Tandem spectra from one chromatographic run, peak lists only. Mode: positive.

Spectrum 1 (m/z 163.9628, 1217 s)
TOP (70-100%): 142.981
HIGH (30-70%): 103.049 106.965 115.967 124.973 128.050 133.983 140.059 140.942 143.999 151.067
MID (10-30%): 125.988 128.990 134.940 136.950 144.979 145.156 146.994 150.975
LOW (0-10%): 46.006

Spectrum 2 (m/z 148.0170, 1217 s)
TOP (70-100%): 146.120
HIGH (30-70%): 123.965
MID (10-30%): 101.964 115.022 130.009 134.085 143.999 148.018

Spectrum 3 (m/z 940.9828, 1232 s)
TOP (70-100%): 442.694 630.609 654.316 671.400 745.823 854.184 855.980
HIGH (30-70%): 191.099 313.195 379.221 424.223 450.214 500.460 523.289 540.297 588.281 623.300 628.304 645.339 782.650 798.674 805.720 814.419 834.384 840.962 873.029 904.087 934.441

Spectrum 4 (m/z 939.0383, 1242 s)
TOP (70-100%): 191.099 243.112 277.166 353.186 355.151 477.187 496.216 517.298 623.324 628.279 631.308 802.415 829.709 869.759
HIGH (30-70%): 136.074 338.152 355.196 431.701 614.834 618.320 630.264 727.393 813.652 824.602 826.436 865.413 902.586 921.436

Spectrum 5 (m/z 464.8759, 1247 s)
TOP (70-100%): 115.918 140.107 182.074 195.052 217.089 284.109 319.384 364.350 374.154 374.808 376.149 380.225 386.880 390.860 417.846 419.868 451.836
HIGH (30-70%): 229.000 238.110 239.120 292.934 304.116 344.120 366.920 374.127 397.805 423.175 428.859

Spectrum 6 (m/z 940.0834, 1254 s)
TOP (70-100%): 283.355
HIGH (30-70%): 58.927 295.178 353.261 367.152 394.205 402.172 439.658 465.116 498.252 553.293 627.627 628.305 629.317 630.634 636.581 675.446 694.292 721.833 724.897 790.442 840.455 865.093 880.371 891.908 906.265 906.696 908.601

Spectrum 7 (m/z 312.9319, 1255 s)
TOP (70-100%): 255.114 276.904 294.918 295.916
HIGH (30-70%): 64.995 119.071 158.106 172.083 183.081 210.095 213.120 214.936 227.121 251.906 254.123 254.869 255.145 258.900 259.893 260.923 272.897 281.280 286.904 287.133 290.907 296.916 297.945 312.931

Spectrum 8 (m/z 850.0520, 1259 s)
TOP (70-100%): 807.999
HIGH (30-70%): 312.179 420.137 608.320 672.859 695.080 706.349 750.397 850.053
MID (10-30%): 209.105 341.201 343.136 478.196 479.227 576.272 582.360 615.304 655.981 675.988 756.899 759.861 784.794 786.717 792.506 807.810 809.006 812.191 812.888

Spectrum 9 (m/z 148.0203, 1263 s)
TOP (70-100%): 130.011
HIGH (30-70%): 87.959 128.988 133.027 133.957 142.989 146.116
MID (10-30%): 105.949 122.973 135.086

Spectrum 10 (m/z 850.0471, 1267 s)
TOP (70-100%): 808.001
HIGH (30-70%): 164.107 215.148 381.195 483.747 628.609 681.687 748.019 775.679 784.293 809.022 817.327
MID (10-30%): 221.116 299.942 312.176 341.113 341.175 394.209 434.200 442.201 471.959 597.320 675.957 681.210 695.001 727.678 806.274 808.511

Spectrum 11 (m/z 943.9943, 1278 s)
TOP (70-100%): 943.984
HIGH (30-70%): 205.093
MID (10-30%): 329.026 411.198 436.873 548.281 600.352 722.367 727.705 790.659 795.526 836.752 845.015 851.333 852.633 853.522 857.244 862.404 870.135 894.285 923.931
LOW (0-10%): 466.098 641.255 650.411 833.873

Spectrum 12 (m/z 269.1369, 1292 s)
TOP (70-100%): 269.134
HIGH (30-70%): 97.076 122.951 138.964 174.996 178.053 182.933 184.029 192.970 198.002 203.064 212.955 219.949 220.891 230.084 230.939 234.947 249.906 249.937 267.045 267.224
MID (10-30%): 163.087 164.926 171.114 199.058 213.062 242.923 244.933

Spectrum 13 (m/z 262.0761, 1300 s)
TOP (70-100%): 170.081
HIGH (30-70%): 202.052 216.071
MID (10-30%): 87.949 114.031 128.963 131.016 133.979 138.037 138.986 139.006 171.090 175.036 182.934 191.938 200.103 204.049 216.938 218.934 223.099 227.933 234.738 234.949 235.122 236.964 241.031 244.967
LOW (0-10%): 130.885

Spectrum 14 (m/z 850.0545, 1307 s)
TOP (70-100%): 808.007
HIGH (30-70%): 228.101 409.164 493.240 542.712 552.778 553.273 633.348 662.306 684.675 688.416 741.588 742.200 795.744 803.464 850.059
MID (10-30%): 397.123 441.928 515.251 583.343 670.715 694.015 743.224 780.532 783.657 801.217 808.993 828.633

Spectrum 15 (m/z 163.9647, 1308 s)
TOP (70-100%): 133.980
HIGH (30-70%): 97.952 106.963 115.965 116.935 119.049 120.079 121.990 124.973 134.984 137.059 140.066 142.996 153.990
MID (10-30%): 124.990 125.995 154.966

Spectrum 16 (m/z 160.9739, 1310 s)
TOP (70-100%): 140.059
HIGH (30-70%): 106.965 110.034 115.965 122.049 124.012 133.988 149.065 156.973 157.017 158.981
MID (10-30%): 80.097 120.062 137.974
LOW (0-10%): 107.010

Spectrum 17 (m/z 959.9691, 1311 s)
TOP (70-100%): 959.968
HIGH (30-70%): 838.997
MID (10-30%): 109.110 144.063 201.086 205.112 225.108 252.717 258.113 262.161 304.179 385.180 412.239 451.240 453.194 512.250 582.326 644.007 669.325 675.295 686.300 690.327 766.706 837.655 847.149 853.609 867.486 899.149

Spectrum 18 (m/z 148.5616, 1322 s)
TOP (70-100%): 130.009
HIGH (30-70%): 102.022 102.112 107.996 110.003 123.965 133.960 134.942 146.985
MID (10-30%): 105.947 123.081 125.033

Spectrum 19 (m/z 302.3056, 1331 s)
TOP (70-100%): 302.304
HIGH (30-70%): 155.003 230.937 258.980 266.282 284.287
MID (10-30%): 105.974 107.082 107.095 134.947 158.975 196.940 196.960 198.943 205.044 212.923 216.978 219.902 223.946 240.050 260.917 261.045 267.281 268.894 269.909 277.134 283.121 300.156

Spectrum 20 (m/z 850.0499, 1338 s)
TOP (70-100%): 808.017 850.046
HIGH (30-70%): 201.258 406.189 505.231 627.297 659.780 716.233 807.995 809.010 819.949 843.385
MID (10-30%): 335.721 510.689 642.141 693.685 697.981 737.813 786.805 808.971 809.001 815.469
LOW (0-10%): 281.187 432.404

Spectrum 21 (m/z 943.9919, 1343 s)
TOP (70-100%): 943.993
HIGH (30-70%): 721.709
MID (10-30%): 190.217 214.178 230.117 244.093 467.705 520.106 609.241 639.312 704.769 741.847 746.203 764.125 774.583 786.800 816.724 824.676 851.698 875.610 922.523 926.440 940.066
LOW (0-10%): 516.683 520.668 778.722 876.381 940.309

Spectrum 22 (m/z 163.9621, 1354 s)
TOP (70-100%): 106.965 128.052
HIGH (30-70%): 122.027 124.970 127.102 128.032 133.979 142.991 148.018 156.963
MID (10-30%): 159.005

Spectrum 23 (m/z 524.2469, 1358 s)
TOP (70-100%): 219.173
HIGH (30-70%): 498.496
MID (10-30%): 108.087 130.049 203.158 220.173 220.192 221.166 231.032 280.111 306.077 312.337 319.192 352.664 377.890 393.802 410.836 441.983 447.207 454.914 480.471 482.550 488.486 498.540 498.998 506.256 507.467 507.507

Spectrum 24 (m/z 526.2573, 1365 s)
TOP (70-100%): 219.174
MID (10-30%): 68.967 69.010 130.047 162.050 203.130 205.919 220.178 307.060 308.085 309.106 324.099 387.811 410.783 422.848 424.825 431.168 465.368 492.837 498.496 524.228
LOW (0-10%): 306.016 330.882 339.286 359.146 380.112 479.788 507.817

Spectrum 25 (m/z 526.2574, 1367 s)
TOP (70-100%): 219.171
HIGH (30-70%): 162.019 308.083
MID (10-30%): 51.968 154.128 177.022 187.052 203.142 203.161 220.176 231.044 244.255 283.100 309.088 310.103 357.862 361.780 371.899 381.800 394.382 404.072 424.792 428.847 434.735 465.364 479.871 524.256 526.256

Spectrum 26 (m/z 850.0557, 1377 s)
TOP (70-100%): 808.006 850.054
HIGH (30-70%): 119.054 199.145 313.216 440.191 476.696 501.007 621.866 630.673 701.726 775.667 778.827
MID (10-30%): 339.282 422.173 566.773 578.794 686.784 694.753 701.620 736.684 738.698 806.103 808.991 809.160 810.029 829.651
LOW (0-10%): 831.462

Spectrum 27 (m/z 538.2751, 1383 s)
TOP (70-100%): 498.489 507.499 510.029
HIGH (30-70%): 315.126 350.195 381.664 395.275 434.747 442.480 451.206 489.827 491.783 496.552 500.993 506.599 507.987 518.126 519.005 520.291 535.748 536.361
MID (10-30%): 147.998 419.481 468.995 490.954 501.719 509.993 538.271

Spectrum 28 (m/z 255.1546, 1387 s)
TOP (70-100%): 234.952
HIGH (30-70%): 198.933 216.940 255.153
MID (10-30%): 60.983 100.990 143.025 143.946 152.995 157.986 158.927 162.930 180.922 189.935 193.913 198.957 199.861 199.929 213.926 214.050 217.928 218.886 218.942 223.937 235.945 236.043 248.939 252.963

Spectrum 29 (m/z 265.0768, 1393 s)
TOP (70-100%): 241.101 265.077
HIGH (30-70%): 110.045 116.945 138.994 154.996 156.979 158.989 172.991 179.965 180.938 214.953 216.120 219.928 222.036 223.076 224.890 226.976 230.932 231.921 240.919 241.135 242.904 243.944 247.069 248.070 262.914 263.063

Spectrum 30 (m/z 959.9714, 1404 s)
TOP (70-100%): 959.972
MID (10-30%): 129.096 227.096 242.109 258.117 331.074 399.707 600.240 668.847 805.449 828.627 836.798 841.550 868.622 875.687 898.172
LOW (0-10%): 325.095 339.286 402.180 424.198 427.218 566.267 579.230 688.954 730.953 792.701 824.688 892.798

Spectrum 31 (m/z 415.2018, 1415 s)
TOP (70-100%): 415.196
HIGH (30-70%): 163.016 205.141 274.142 308.382
MID (10-30%): 197.155 207.136 213.103 266.808 284.870 314.858 320.878 350.866 353.687 360.870 366.862 367.175 372.145 372.889 380.031 389.889 392.119 392.347 399.175 404.656 408.891 410.904 413.200

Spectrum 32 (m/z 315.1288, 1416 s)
TOP (70-100%): 276.907 312.925
HIGH (30-70%): 158.031 181.918 183.105 190.055 209.101 224.872 228.116 230.926 234.947 242.911 242.936 250.941 252.076 255.106 259.892 269.073 269.129 277.905 278.901 283.084 287.133 287.254 293.911 294.922 297.120 297.227

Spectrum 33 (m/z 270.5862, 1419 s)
TOP (70-100%): 128.994 148.987 165.023 172.913 175.017 185.903 193.000 196.928 197.182 204.054 205.132 214.918 218.069 234.009 234.962 245.032 246.940 253.951 262.083
HIGH (30-70%): 173.987 198.004 198.926 208.030 230.926 236.917 239.935 244.839 251.092

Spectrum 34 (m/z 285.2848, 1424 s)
TOP (70-100%): 106.084 198.934 222.923 223.901 246.913 251.908 260.906 269.910 272.935 277.938
HIGH (30-70%): 125.004 167.065 180.986 213.881 224.139 233.043 233.080 244.929 247.072 253.056 262.950 264.895 265.001 268.887 268.920 270.978 283.104 285.286

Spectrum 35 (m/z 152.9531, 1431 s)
TOP (70-100%): 134.943
HIGH (30-70%): 83.015 110.992 116.924 136.943 152.952
MID (10-30%): 110.007 135.945 143.930 151.002 151.129
LOW (0-10%): 140.006

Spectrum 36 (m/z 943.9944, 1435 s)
TOP (70-100%): 943.988
HIGH (30-70%): 737.635 755.401 760.728 856.621 864.303 866.649
MID (10-30%): 402.164 664.524 685.758 712.471 788.162 798.698 821.767 833.621 835.643 880.637 889.540 897.749
LOW (0-10%): 815.242 824.951

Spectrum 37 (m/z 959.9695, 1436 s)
TOP (70-100%): 959.968
MID (10-30%): 459.442 593.225 602.804 622.203 888.821 895.283 957.971
LOW (0-10%): 86.948 197.954 539.622 556.810 635.111 673.978 675.750 818.555 822.411 872.605 900.610 939.950 940.297 940.968 945.989 946.986 947.622 956.285 958.075 958.247

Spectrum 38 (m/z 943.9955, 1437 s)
TOP (70-100%): 944.000
HIGH (30-70%): 603.112 856.643
MID (10-30%): 78.914 284.112 582.892 602.160 704.821 738.682 761.725 783.663 819.824 827.620 834.383 851.762 864.746 877.647 882.088 884.387 910.093 917.649 935.213
LOW (0-10%): 476.171 739.018 822.502 880.949 901.607

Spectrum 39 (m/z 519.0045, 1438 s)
TOP (70-100%): 498.489 507.490
HIGH (30-70%): 137.055 201.111 241.961 254.897 256.143 381.012 445.917 452.834 476.202 480.481 483.655 490.695 490.937 498.580 498.991 498.998 501.003 506.421 508.001 516.512 517.276
MID (10-30%): 341.289 359.349 389.010 428.810 447.157

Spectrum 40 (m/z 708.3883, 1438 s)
TOP (70-100%): 144.004 188.057 477.048 545.802 579.339 587.091 626.785 662.839 695.357
HIGH (30-70%): 162.023 184.075 200.145 251.187 256.194 257.076 271.227 410.831 477.320 554.781 562.300 571.294 580.375 593.143 605.762 625.417 633.364 668.060 706.555

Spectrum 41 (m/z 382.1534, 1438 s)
TOP (70-100%): 182.049 230.000 250.112
HIGH (30-70%): 154.949 194.057 251.110 252.029 258.887 266.269 277.939 293.169 296.926 297.927 298.879 313.191 331.214 331.291 331.711 340.878 342.859 343.025 343.851 347.889 354.720 358.957 361.195 364.304 376.928

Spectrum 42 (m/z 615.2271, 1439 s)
TOP (70-100%): 615.227
HIGH (30-70%): 213.133 227.120 241.157 311.116 389.195 396.838 415.127 417.228 439.770 443.820 445.837 450.181 485.270 494.800 527.182 555.204 556.243 557.787 560.764 568.015 598.223
MID (10-30%): 186.123 187.115 388.242 522.849 535.234 600.206

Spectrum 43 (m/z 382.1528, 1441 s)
TOP (70-100%): 182.049 382.151
HIGH (30-70%): 165.018 233.900 242.056 250.123 277.004 290.885 305.946 376.291 378.230
MID (10-30%): 98.881 153.950 178.037 194.047 196.051 260.939 295.369 318.873 318.915 324.382 328.052 341.421 343.124 344.094 348.880 363.951 364.733

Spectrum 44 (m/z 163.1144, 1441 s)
TOP (70-100%): 142.986
HIGH (30-70%): 95.051 105.069 109.023 114.997 116.001 121.917 124.973 128.053 133.976 134.945 137.060 152.954 159.005
MID (10-30%): 97.954 98.960 115.984 118.984 119.073 128.988 141.994 144.020 160.137
LOW (0-10%): 143.086

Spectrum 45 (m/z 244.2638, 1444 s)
TOP (70-100%): 244.262
HIGH (30-70%): 105.000 122.097 130.969 137.034 148.975 156.978 161.967 167.048 168.038 180.168 193.946 209.102 212.919 222.920 226.174 226.925 227.162 228.994 229.127 230.936 231.941 239.751 242.112
MID (10-30%): 93.963 185.118 206.959 222.021

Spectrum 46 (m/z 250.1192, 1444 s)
TOP (70-100%): 234.947
HIGH (30-70%): 97.989 121.930 145.046 148.983 155.913 162.935 180.924 182.047 187.926 189.051 194.065 198.921 200.962 212.917 214.915 214.941 216.926 216.957 223.984 230.060 234.871 236.948
MID (10-30%): 134.938 209.928 227.954 232.922 248.230

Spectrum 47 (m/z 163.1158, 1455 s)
TOP (70-100%): 92.026 100.015 101.032 106.961 109.019 110.043 124.970 125.982 133.983 145.957
HIGH (30-70%): 108.037 120.942 127.093 128.050 134.956 136.934 137.055 140.058 142.984 147.050 156.958
MID (10-30%): 127.048 133.025 139.832 141.161

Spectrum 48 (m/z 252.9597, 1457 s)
TOP (70-100%): 234.949
HIGH (30-70%): 198.931 210.090 216.939
MID (10-30%): 97.970 115.076 115.958 121.095 165.903 166.983 167.001 167.912 174.076 174.964 192.992 201.086 206.939 208.926 211.032 214.929 219.098 222.947 230.934 236.920 236.949 248.923 250.110 251.079

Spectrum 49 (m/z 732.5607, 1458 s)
TOP (70-100%): 184.074
HIGH (30-70%): 135.002 558.867 635.096 637.759 652.603
MID (10-30%): 85.085 186.077 391.918 394.986 470.797 531.225 554.818 590.859 606.829 631.278 670.750 672.745 690.703 691.215 691.895 704.737 728.552 732.559
LOW (0-10%): 277.306 644.087 704.695

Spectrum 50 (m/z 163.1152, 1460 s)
TOP (70-100%): 97.958 106.959 109.023 110.045 115.965 119.117 124.973 128.999 129.038 130.999 131.053 133.976 133.993 138.058 140.056 145.947 146.053
HIGH (30-70%): 97.123 103.026 116.967 119.039 120.004 128.050 132.043 133.985 137.050 145.106 149.075

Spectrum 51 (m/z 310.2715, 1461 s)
TOP (70-100%): 310.273
HIGH (30-70%): 97.985 238.917 258.905 264.909 290.156 290.911 294.925
MID (10-30%): 171.117 196.919 204.905 225.920 236.853 241.880 245.063 249.136 262.979 263.705 271.263 272.896 275.917 276.910 278.207 280.963 291.092 294.952
LOW (0-10%): 218.178

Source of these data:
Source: Mus musculus
MS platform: maXis
Study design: Mass spectrometry of mouse samples from a maternal immune stimulation model of autism. Samples cover feces, intestine, cecum, brain and serum, plus plant feed and control runs.
This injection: material: brain
Title: Autism MIA mouse model 20140808
